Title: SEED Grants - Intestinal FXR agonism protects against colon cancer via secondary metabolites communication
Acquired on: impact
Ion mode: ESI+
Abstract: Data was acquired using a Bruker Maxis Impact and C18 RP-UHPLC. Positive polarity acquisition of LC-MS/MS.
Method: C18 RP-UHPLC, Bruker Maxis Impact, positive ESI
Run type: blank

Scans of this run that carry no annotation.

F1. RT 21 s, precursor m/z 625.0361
Peak m/z;norm. int.
331.955;22
351.961;22
393.972;30
413.976;28
415.973;24
455.986;41
475.994;37
477.988;59
540.006;158
541.010;55
558.015;46
622.029;999
623.032;367

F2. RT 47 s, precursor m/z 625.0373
Peak m/z;norm. int.
331.951;25
393.972;42
413.978;23
455.987;28
475.995;30
477.989;50
540.006;121
541.008;36
558.014;50
622.028;999
623.031;339

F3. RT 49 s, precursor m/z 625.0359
Peak m/z;norm. int.
393.972;25
413.981;21
455.989;28
475.991;33
477.988;50
540.006;128
541.007;41
558.017;42
622.029;999
623.032;353

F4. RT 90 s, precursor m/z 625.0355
Peak m/z;norm. int.
393.972;50
413.977;27
415.973;23
455.987;25
475.994;31
477.989;56
540.006;146
541.010;40
558.016;57
622.029;999
623.032;343

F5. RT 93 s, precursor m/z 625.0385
Peak m/z;norm. int.
331.954;25
393.970;53
455.991;22
475.992;42
477.988;59
540.007;150
541.008;46
558.016;45
622.029;999
623.032;359

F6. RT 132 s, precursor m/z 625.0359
Peak m/z;norm. int.
331.953;21
393.971;33
413.979;27
455.988;34
475.995;37
477.990;57
540.007;170
541.006;46
558.015;35
622.030;999
623.032;350

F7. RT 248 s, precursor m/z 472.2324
Peak m/z;norm. int.
166.083;25
182.095;104
183.102;999
184.105;179

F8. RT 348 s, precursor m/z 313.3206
Peak m/z;norm. int.
95.080;34
105.035;86
115.050;33
127.148;35
142.037;36
144.095;32
149.058;101
169.098;38
193.191;31
194.080;36
205.191;33
211.204;71
246.114;35
248.195;33
268.262;999
269.264;173

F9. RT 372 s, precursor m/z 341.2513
Peak m/z;norm. int.
77.002;45
95.013;68
105.027;44
109.064;58
111.119;49
118.060;64
133.029;65
150.934;65
157.063;86
174.103;49
175.108;44
201.166;44
201.926;46
219.140;51
248.311;49
253.249;59
269.978;54
278.245;49
278.276;44
282.279;999
283.281;95
295.205;50
297.169;57
298.176;57
326.309;109
339.287;72

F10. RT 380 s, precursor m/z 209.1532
Peak m/z;norm. int.
98.975;64
137.130;53
167.077;49
167.988;46
168.170;45
188.993;77
192.913;109
194.095;999
195.096;126
209.155;112

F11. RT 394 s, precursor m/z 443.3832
Peak m/z;norm. int.
133.103;61
145.086;60
146.918;55
153.124;57
168.970;68
176.066;71
193.905;50
199.051;70
199.117;58
255.285;52
273.160;52
294.106;66
299.187;57
306.186;63
311.187;52
322.313;460
330.069;52
336.970;66
340.319;999
341.325;118
342.326;56
381.092;57
392.387;57
419.169;94
421.697;57
422.140;58
423.206;52
437.194;84

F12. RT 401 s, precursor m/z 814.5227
Peak m/z;norm. int.
143.006;38
199.072;588
200.077;50
299.161;726
299.224;21
300.166;144
301.170;30
321.144;30
399.249;999
400.254;233
401.257;27
421.233;263

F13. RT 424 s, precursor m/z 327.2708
Peak m/z;norm. int.
77.007;132
146.917;173
149.063;133
155.024;198
171.019;132
173.025;180
184.205;155
186.221;999
205.014;200
210.926;133
213.124;133
214.085;145
233.220;202
251.908;153
254.908;164
268.287;150
272.858;162
276.951;164
287.041;160
294.170;184
319.982;140

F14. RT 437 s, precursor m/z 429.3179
Peak m/z;norm. int.
85.104;59
96.014;74
111.121;67
123.118;50
162.999;54
182.900;55
189.049;53
200.004;54
225.054;57
234.975;58
249.167;49
257.125;50
285.241;51
293.056;58
298.120;49
300.847;49
300.922;59
311.294;580
312.296;76
313.183;50
324.324;999
324.392;46
325.328;280
327.834;53
368.718;62
388.107;55
427.392;51
429.317;863

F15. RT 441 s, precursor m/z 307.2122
Peak m/z;norm. int.
124.991;49
133.102;62
137.006;162
139.014;80
149.123;71
150.955;62
151.015;51
155.014;154
157.924;52
164.983;69
171.012;999
172.012;199
173.018;70
184.866;58
185.995;81
194.866;126
200.858;89
209.875;58
218.859;62
218.882;68
221.098;51
221.884;62
223.127;57
236.907;52
253.903;79
254.140;53
264.277;61
304.872;52

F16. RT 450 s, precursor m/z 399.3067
Peak m/z;norm. int.
95.085;80
109.068;66
115.966;110
116.974;60
117.955;95
133.978;53
135.965;92
151.980;85
157.014;51
161.052;56
191.001;107
192.982;100
206.998;86
213.099;55
213.927;54
215.838;53
221.871;53
239.235;66
247.101;59
279.002;59
287.941;70
296.293;317
328.984;101
332.942;54
347.956;51
350.954;56
373.957;57
399.309;999

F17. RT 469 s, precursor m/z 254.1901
Peak m/z;norm. int.
115.966;164
116.972;120
117.963;74
120.081;999
121.080;115
133.972;113
146.959;92
148.965;143
149.966;73
150.955;112
151.942;139
158.985;71
164.984;227
166.981;87
168.098;74
170.095;167
172.986;75
176.986;71
180.088;70
196.112;99
202.967;217
206.985;128
210.882;90
227.941;70
246.904;247
249.851;70
252.011;75
254.187;721

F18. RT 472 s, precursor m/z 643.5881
Peak m/z;norm. int.
121.009;55
131.067;73
143.118;55
153.001;69
155.019;309
156.028;75
171.012;999
171.067;65
172.008;83
172.998;54
261.151;64
305.246;53
335.192;51
340.080;54
389.291;53
391.309;238
393.302;116
407.298;59
408.306;92
409.830;56
412.172;48
428.803;56
462.811;51
489.791;56
539.235;50
581.203;54
627.442;55
643.583;99

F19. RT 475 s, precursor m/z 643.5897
Peak m/z;norm. int.
121.019;56
137.011;141
139.997;45
152.999;86
155.016;165
156.998;86
158.030;55
171.013;999
172.013;100
177.075;71
189.020;64
273.045;47
276.851;47
280.180;47
285.068;48
293.933;53
305.907;43
312.217;49
349.802;43
391.307;583
392.312;79
393.311;46
407.304;94
426.977;50
435.761;43
459.563;58
494.422;51
643.591;156

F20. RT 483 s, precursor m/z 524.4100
Peak m/z;norm. int.
89.060;44
147.091;65
167.112;58
185.029;50
204.084;41
211.075;50
228.919;47
231.014;39
232.982;62
247.021;46
250.126;47
270.306;127
284.880;39
304.870;53
308.898;48
309.960;40
313.295;49
315.989;43
328.900;40
356.148;55
367.763;56
380.750;54
392.223;39
438.680;40
469.183;39
475.061;39
505.272;42
522.597;999

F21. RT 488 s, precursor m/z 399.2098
Peak m/z;norm. int.
97.101;94
115.966;142
116.969;200
132.996;105
133.972;192
149.987;91
150.090;93
150.958;91
155.020;92
159.009;91
168.937;108
170.061;92
175.147;100
176.980;107
177.123;124
185.049;113
186.950;99
192.986;102
194.970;125
217.016;102
239.055;101
243.076;104
275.111;92
296.291;247
309.978;117
328.992;103
397.287;97
399.208;999

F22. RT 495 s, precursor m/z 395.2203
Peak m/z;norm. int.
116.971;212
148.961;328
151.004;140
153.018;158
156.980;188
157.015;129
167.035;185
170.996;281
173.012;327
174.989;891
176.986;191
177.006;195
181.053;214
185.010;486
189.005;999
191.020;234
195.068;161
199.024;255
203.023;296
209.082;119
213.044;199
313.165;170
315.167;118
327.158;141
329.172;146
331.174;133
347.193;162
367.195;191

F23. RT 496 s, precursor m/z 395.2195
Peak m/z;norm. int.
115.964;113
116.984;115
123.107;110
130.999;151
142.999;114
145.015;180
148.962;351
149.008;121
151.005;119
156.979;153
161.008;133
163.022;128
170.996;238
173.010;326
174.990;999
176.989;245
177.005;427
181.050;116
185.008;118
185.048;111
187.006;143
189.006;664
191.002;210
199.000;123
199.022;131
327.166;147
349.188;111
367.196;196

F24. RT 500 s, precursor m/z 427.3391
Peak m/z;norm. int.
109.098;48
110.065;38
123.118;42
132.996;51
148.978;43
170.998;45
178.067;42
187.005;61
201.028;51
210.072;34
223.075;59
224.885;36
233.902;34
269.834;45
295.114;32
299.077;33
301.134;39
324.327;212
326.335;38
343.115;34
352.710;40
355.793;34
366.683;58
367.195;32
383.699;39
410.262;34
425.432;51
427.340;999

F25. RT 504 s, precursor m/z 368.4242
Peak m/z;norm. int.
95.085;41
96.090;35
109.105;39
117.069;37
117.958;42
128.958;33
135.116;35
139.109;35
149.141;37
158.037;33
160.989;35
175.153;75
202.969;39
268.267;41
278.784;31
304.220;35
324.331;118
329.813;31
352.200;38
368.425;999

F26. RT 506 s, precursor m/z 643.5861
Peak m/z;norm. int.
101.064;33
121.015;115
137.007;78
138.984;40
153.002;155
154.025;34
155.017;264
156.998;72
171.013;999
171.075;34
172.015;135
172.995;56
173.011;86
183.054;35
193.075;30
221.039;30
255.223;39
277.154;41
277.785;34
333.799;41
389.293;42
389.321;33
391.307;521
392.314;130
403.232;30
407.295;89
641.355;45
643.583;161

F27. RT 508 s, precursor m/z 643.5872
Peak m/z;norm. int.
121.015;69
132.106;33
137.008;115
138.008;27
153.003;97
155.019;343
156.997;30
168.008;28
170.989;27
171.014;999
172.015;211
172.991;31
173.008;36
173.073;25
199.068;27
203.098;25
221.093;24
305.242;28
346.828;29
352.807;25
372.780;31
373.292;65
381.252;28
391.306;316
392.311;134
393.305;51
407.296;52
643.596;118

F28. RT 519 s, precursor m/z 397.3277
Peak m/z;norm. int.
115.964;94
116.054;33
116.972;32
130.957;33
133.099;32
149.011;33
151.979;34
156.980;33
171.016;39
173.012;37
176.988;36
192.986;41
202.999;32
203.890;32
205.013;39
207.175;48
209.077;36
221.983;46
233.049;36
247.068;40
273.863;32
275.164;41
296.294;107
296.823;34
304.137;35
338.165;33
377.253;33
397.328;999

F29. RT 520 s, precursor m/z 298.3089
Peak m/z;norm. int.
116.092;57
141.870;55
144.137;102
158.193;122
166.125;52
170.993;61
180.031;82
186.217;55
195.118;69
195.871;65
197.136;49
210.883;96
217.143;51
241.879;59
242.901;55
280.892;70
282.282;66
298.309;999

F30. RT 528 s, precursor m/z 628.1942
Peak m/z;norm. int.
149.046;41
167.055;118
223.064;511
224.065;80
225.043;351
266.997;109
268.979;80
281.051;134
285.009;416
286.011;96
287.003;53
297.085;50
299.061;500
300.061;145
303.020;159
341.020;56
355.069;999
356.072;351
357.066;161
358.066;46
359.029;306
360.028;51
371.101;134
372.100;40
373.081;115
429.088;72
445.120;44
626.399;60
